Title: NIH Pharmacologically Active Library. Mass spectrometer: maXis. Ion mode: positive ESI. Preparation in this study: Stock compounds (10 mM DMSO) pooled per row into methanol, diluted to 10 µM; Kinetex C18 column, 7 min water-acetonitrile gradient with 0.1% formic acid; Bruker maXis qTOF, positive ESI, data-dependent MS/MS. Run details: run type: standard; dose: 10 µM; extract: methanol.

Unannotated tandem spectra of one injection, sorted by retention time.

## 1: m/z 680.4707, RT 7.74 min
147.116 3
307.110 5
327.078 11
363.180 3
383.139 33
384.141 7
385.137 4
439.201 48
440.204 12
441.214 5
495.264 100
496.265 32
497.264 3
551.326 65
552.329 18
553.330 3
607.390 31
608.393 17
663.451 11
664.448 5

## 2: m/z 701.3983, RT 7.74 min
133.077 28
193.159 26
224.878 34
307.101 31
439.211 27
495.289 24
512.187 27
514.708 26
551.317 37
620.355 37
679.437 25
682.413 60
682.897 24
682.954 39
683.426 24
685.432 57
689.372 27
698.459 40
698.948 32
699.369 30
699.479 35
701.404 100

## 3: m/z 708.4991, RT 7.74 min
111.115 18
274.935 18
383.135 21
439.209 49
440.194 16
495.259 100
496.254 20
497.274 17
551.323 32
552.023 17
552.334 17
553.337 23
607.389 28
608.391 32
632.125 18
648.426 21
662.455 36
663.456 30
664.454 25
669.454 17
687.464 24
705.531 25

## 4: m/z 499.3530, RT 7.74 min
119.092 17
137.058 14
205.970 19
209.211 8
217.781 12
217.869 14
222.236 14
232.970 10
312.267 14
369.220 9
374.132 9
399.006 8
399.491 11
418.065 8
433.242 8
441.278 11
486.451 12
493.319 13
497.285 12
497.342 8
497.373 9
499.359 100

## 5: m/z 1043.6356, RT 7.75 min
147.121 10
382.237 11
383.277 12
384.323 12
607.379 12
647.416 29
648.420 17
662.442 20
664.303 17
686.426 11
691.401 100
691.916 100
692.413 49
692.912 54
693.410 30
693.923 14
700.936 24
705.345 12
710.901 10
720.382 13
721.376 10
722.364 12

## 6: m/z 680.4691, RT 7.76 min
147.114 5
307.108 6
327.078 9
328.078 5
363.176 3
383.141 44
384.143 14
439.202 81
440.202 28
495.265 100
496.269 44
497.272 11
551.328 76
552.331 36
553.327 10
607.390 65
608.398 22
609.393 6
663.452 23
664.458 7
665.458 5
677.465 3

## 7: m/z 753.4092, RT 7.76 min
94.067 13
95.068 13
387.212 18
495.270 16
542.712 14
647.415 21
648.283 14
648.426 22
685.433 100
686.429 39
687.431 24
691.420 18
691.910 26
692.425 28
693.375 14
695.326 27
709.378 37
710.384 32
711.376 26
712.374 20
723.368 13
750.853 13

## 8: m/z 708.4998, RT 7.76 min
327.074 38
329.083 31
383.141 55
439.206 100
440.210 44
495.266 97
496.260 31
551.328 69
552.326 54
553.345 25
607.391 77
608.378 29
608.415 31
626.341 25
648.432 37
663.467 29
664.426 33
670.466 27
691.388 25
705.492 32
705.781 30
706.490 28

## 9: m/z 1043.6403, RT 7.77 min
379.178 9
380.308 10
381.233 13
383.276 21
479.228 9
647.424 27
648.428 12
662.471 11
664.439 11
665.301 8
690.410 13
691.413 76
691.913 100
692.415 54
692.904 50
693.410 27
693.911 29
704.361 11
706.813 9
720.385 13
721.384 8
722.382 15

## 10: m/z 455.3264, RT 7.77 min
58.017 100
127.910 85
242.202 48
243.005 61
244.751 19
275.124 54
276.099 70
358.154 50
383.699 67
443.775 31

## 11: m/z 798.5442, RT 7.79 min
67.973 12
106.064 10
129.994 12
131.099 10
132.990 12
134.097 24
135.136 12
136.112 100
137.105 21
138.091 10
139.124 10
438.791 10
439.203 10
467.294 10
473.970 11
495.266 21
496.292 13
582.402 11
583.387 11
584.051 12
685.435 12
795.532 13

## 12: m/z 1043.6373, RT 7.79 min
383.271 14
383.307 13
495.288 13
592.368 15
647.423 50
648.426 42
649.402 18
662.450 13
663.453 17
686.433 15
690.749 12
691.417 52
691.913 69
692.411 100
692.909 35
693.421 36
695.717 15
700.427 15
700.913 14
701.407 14
705.348 16
720.380 21

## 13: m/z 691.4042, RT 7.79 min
160.174 7
169.078 7
227.204 7
327.089 8
363.780 8
385.213 9
495.278 15
507.107 8
578.523 7
607.381 9
661.387 9
663.461 8
684.877 10
685.762 9
687.196 10
687.346 9
687.445 62
687.512 19
688.446 100
688.542 11
688.862 7
689.438 39

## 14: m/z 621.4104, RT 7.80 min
122.933 28
131.071 25
151.141 16
177.109 20
245.169 18
285.063 19
311.284 16
321.159 19
371.984 13
454.820 16
473.957 14
501.435 17
544.809 15
568.746 13
584.325 18
614.052 32
618.413 25
618.450 38
619.389 42
619.450 35
619.906 13
621.414 100

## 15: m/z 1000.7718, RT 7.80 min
246.048 25
338.254 22
340.297 23
342.273 38
384.141 32
439.209 61
455.508 23
471.075 22
495.262 69
496.271 100
522.829 28
551.330 94
552.322 24
607.393 50
608.393 37
609.393 52
663.444 90
664.462 74
664.559 26
665.503 21
687.410 23
779.597 25

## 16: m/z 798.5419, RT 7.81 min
46.968 8
118.069 6
134.064 7
134.095 21
135.940 6
136.016 8
136.082 7
136.113 100
137.108 17
137.128 6
138.113 7
139.090 7
139.109 6
327.095 7
439.196 12
495.252 15
495.300 7
513.269 6
749.412 6
795.043 6
795.531 17
796.567 6

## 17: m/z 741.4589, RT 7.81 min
108.082 22
117.089 23
219.957 19
251.914 21
313.193 20
363.202 20
383.130 20
384.146 27
409.780 27
439.207 67
440.199 20
447.114 22
495.266 100
496.263 53
551.323 68
563.384 20
607.396 57
664.445 23
685.435 42
685.507 22
686.417 38
738.987 21

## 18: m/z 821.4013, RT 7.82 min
139.088 15
158.096 57
159.098 35
159.170 14
161.106 57
162.115 14
163.124 17
164.123 13
164.145 20
329.306 13
451.315 14
453.161 12
495.268 13
551.326 21
589.382 13
666.992 15
685.435 100
686.437 66
687.434 25
688.430 13
782.363 15
818.567 12

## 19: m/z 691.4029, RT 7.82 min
321.961 8
362.895 9
439.170 7
471.200 7
483.353 8
495.268 15
506.805 7
523.975 8
551.324 8
607.394 7
661.447 13
662.420 8
686.256 7
686.441 12
686.710 8
687.320 7
687.436 77
687.945 10
688.276 7
688.444 100
689.451 24
689.728 8

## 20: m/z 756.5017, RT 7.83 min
94.064 66
95.067 12
227.210 11
271.996 11
456.264 13
479.254 11
495.265 22
502.175 11
517.209 11
535.299 13
551.320 14
592.211 11
627.570 12
647.413 22
648.449 35
649.306 13
677.950 14
685.437 86
686.438 100
687.431 31
687.437 26
693.922 11

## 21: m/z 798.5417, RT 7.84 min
71.076 9
84.888 7
102.977 11
121.090 8
134.076 8
134.098 8
135.071 8
135.933 8
136.067 9
136.113 100
137.111 30
138.085 7
138.104 13
438.107 8
467.303 8
495.260 10
532.328 9
553.330 8
554.004 7
757.516 7
796.223 10
796.512 13

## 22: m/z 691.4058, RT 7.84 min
109.100 8
117.092 6
252.063 7
327.186 9
453.276 8
495.269 7
541.548 7
561.846 7
593.240 8
608.368 9
608.408 6
670.374 7
679.563 7
679.667 7
683.710 8
685.303 7
686.210 7
687.449 33
687.869 7
688.442 100
689.451 33
689.556 7

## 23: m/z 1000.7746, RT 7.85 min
129.987 19
318.194 16
334.204 18
336.220 16
337.105 27
338.236 25
338.250 18
341.258 28
342.225 25
439.207 32
494.709 17
495.265 100
496.267 47
497.285 17
551.327 82
552.334 54
607.384 77
608.391 58
663.450 53
664.453 69
665.454 28
685.439 21

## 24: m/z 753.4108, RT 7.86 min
94.066 34
95.060 13
383.137 14
426.265 11
647.421 25
648.306 13
685.430 100
686.437 53
687.428 14
691.922 13
692.399 18
692.904 15
693.345 12
709.371 46
710.378 11
710.426 13
711.380 24
711.424 11
712.375 12
713.396 13
723.390 12
727.062 12

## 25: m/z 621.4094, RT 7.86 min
101.987 9
242.979 15
255.726 17
262.138 11
286.988 10
340.359 11
343.060 9
347.075 11
404.291 11
472.735 11
485.268 12
492.242 11
535.303 12
568.569 9
574.703 11
575.400 12
578.345 9
618.441 10
618.479 11
619.348 9
619.533 11
621.413 100

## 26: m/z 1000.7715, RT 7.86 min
220.164 29
246.738 25
247.906 25
335.148 24
337.100 24
337.190 25
338.161 47
340.181 25
341.264 86
439.203 38
440.209 32
495.267 97
496.274 77
497.285 36
551.324 64
607.384 93
607.524 25
608.403 57
609.345 24
663.451 100
664.463 36
685.421 28

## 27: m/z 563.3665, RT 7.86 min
158.967 64
223.062 32
232.123 43
240.964 40
247.142 56
272.213 62
298.980 22
341.201 50
369.221 47
390.056 41
409.152 31
416.183 43
418.066 39
424.086 31
447.337 45
479.236 44
481.967 59
495.214 32
515.310 29
560.379 34
561.358 49
561.401 100

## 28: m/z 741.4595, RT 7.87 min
139.077 29
301.753 31
327.079 28
384.131 26
385.220 28
419.275 29
439.202 62
495.266 92
496.266 55
535.967 28
551.322 100
552.338 68
575.061 29
607.391 43
608.390 56
663.456 40
664.456 51
685.431 71
686.434 43
693.890 31
737.524 48
738.503 55

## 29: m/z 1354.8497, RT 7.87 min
591.352 6
647.417 11
648.420 8
650.264 6
685.435 41
686.435 100
687.440 79
688.444 35
689.444 11
690.439 5
691.410 33
691.912 16
692.412 16
692.905 16
693.417 7
693.917 19
721.363 5
721.399 7
722.357 7
752.362 5
1022.631 5
1023.133 5

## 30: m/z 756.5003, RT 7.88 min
53.065 19
71.104 17
92.993 17
93.062 25
94.065 74
95.070 21
166.130 17
174.126 16
272.048 18
424.282 18
455.209 16
565.275 17
647.427 30
647.515 16
660.704 16
664.304 19
685.432 86
686.440 100
687.434 36
691.391 16
692.390 17
711.458 17
